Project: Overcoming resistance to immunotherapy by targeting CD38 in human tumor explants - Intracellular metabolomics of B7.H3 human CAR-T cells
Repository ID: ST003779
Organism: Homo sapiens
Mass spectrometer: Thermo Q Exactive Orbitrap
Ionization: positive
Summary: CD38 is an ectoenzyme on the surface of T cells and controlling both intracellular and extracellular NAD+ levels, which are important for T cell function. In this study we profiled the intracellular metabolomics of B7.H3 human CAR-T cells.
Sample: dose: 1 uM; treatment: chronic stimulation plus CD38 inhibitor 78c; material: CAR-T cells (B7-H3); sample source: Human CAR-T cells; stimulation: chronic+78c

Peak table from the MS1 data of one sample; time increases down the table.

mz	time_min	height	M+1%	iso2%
274.092	3.50	9.3e5	20	-
206.104	3.50	9.1e5	-	-
138.103	3.50	9.0e5	-	-
202.109	3.50	7.9e5	-	-
144.113	3.50	7.7e5	-	-
178.109	3.50	7.6e5	-	-
234.135	3.50	7.6e5	-	-
165.077	3.50	7.6e5	-	-
115.087	3.50	7.5e5	-	-
164.093	3.50	7.4e5	-	-
191.093	3.50	7.3e5	-	-
205.109	3.50	7.3e5	-	-
177.114	3.50	7.3e5	-	-
246.135	3.50	7.2e5	-	-
176.093	3.50	7.2e5	-	-
165.114	3.50	6.8e5	-	-
209.103	3.50	6.7e5	-	-
161.082	3.50	6.7e5	-	-
223.119	3.50	6.5e5	-	-
153.077	3.50	6.2e5	-	-
204.124	3.50	5.6e5	-	-
180.113	3.50	5.3e5	-	-
117.066	3.50	5.3e5	-	-
242.114	3.50	5.2e5	-	-
168.077	3.50	5.1e5	-	-
189.114	3.50	4.9e5	-	-
219.124	3.50	4.9e5	-	-
230.115	3.50	4.9e5	-	-
314.135	3.50	4.7e5	-	-
287.124	3.50	4.7e5	-	-
195.124	3.50	4.6e5	-	-
221.103	3.50	4.6e5	-	-
142.098	3.50	4.0e5	-	-
286.140	3.50	4.0e5	-	-
185.103	3.50	4.0e5	-	-
219.098	3.50	3.8e5	-	-
176.082	3.50	3.8e5	-	-
284.124	3.50	3.6e5	-	-
177.077	3.50	3.5e5	-	-
363.130	3.50	3.3e5	-	-
108.056	3.50	3.2e5	-	-
241.119	3.50	3.2e5	-	-
228.124	3.50	3.1e5	-	-
257.150	3.50	2.6e5	-	-
153.102	3.50	2.6e5	-	-
174.103	3.50	2.5e5	-	-
273.072	3.52	5.6e5	-	-
245.077	3.52	4.4e5	-	-
186.090	3.52	4.2e5	-	-
201.087	3.54	2.4e6	9	-
88.076	3.54	1.5e6	-	-
144.066	3.54	1.4e6	-	-
103.087	3.54	1.3e6	-	-
150.066	3.54	7.4e5	-	-
119.082	3.54	6.9e5	-	-
87.092	3.54	6.1e5	-	-
261.048	3.54	5.6e5	-	-
179.034	3.54	2.4e5	-	-
244.079	3.56	4.2e5	-	-
289.066	3.56	2.4e5	-	-
142.050	3.57	9.8e5	-	-
120.068	3.57	3.5e5	-	-
342.140	3.57	3.5e5	-	-
188.092	3.59	1.0e6	-	-
128.071	3.59	9.4e5	-	-
223.101	3.59	6.8e5	-	-
295.054	3.59	3.4e5	-	-
187.097	3.59	2.7e5	-	-
289.103	3.61	8.0e5	-	-
113.074	3.61	3.8e5	-	-
100.039	3.61	2.5e5	-	-
182.045	3.63	1.5e6	10	-
227.055	3.63	6.7e5	-	-
166.050	3.63	4.1e5	-	-
206.066	3.63	3.8e5	-	-
224.053	3.63	3.7e5	-	-
103.050	3.63	3.1e5	-	-
169.050	3.65	1.2e6	12	-
121.040	3.65	8.4e5	-	-
138.019	3.65	7.1e5	-	-
242.284	3.65	6.6e5	-	-
114.068	3.65	4.7e5	-	-
177.099	3.65	2.5e5	-	-
232.154	3.69	2.0e6	13	-
109.076	3.69	1.8e6	-	-
139.050	3.69	8.4e5	-	-
73.040	3.69	5.6e5	-	-
118.123	3.71	1.4e6	-	-
165.066	3.71	1.4e6	-	-
116.046	3.71	1.0e6	-	-
229.118	3.71	6.3e5	-	-
102.066	3.71	5.1e5	-	-
116.071	3.71	4.0e5	-	-
155.054	3.71	3.8e5	-	-
233.077	3.71	2.7e5	-	-
235.069	3.73	2.0e6	-	-
111.055	3.73	1.8e6	-	-
153.066	3.73	1.8e6	-	-
152.071	3.73	7.0e5	-	-
260.113	3.73	3.6e5	-	-
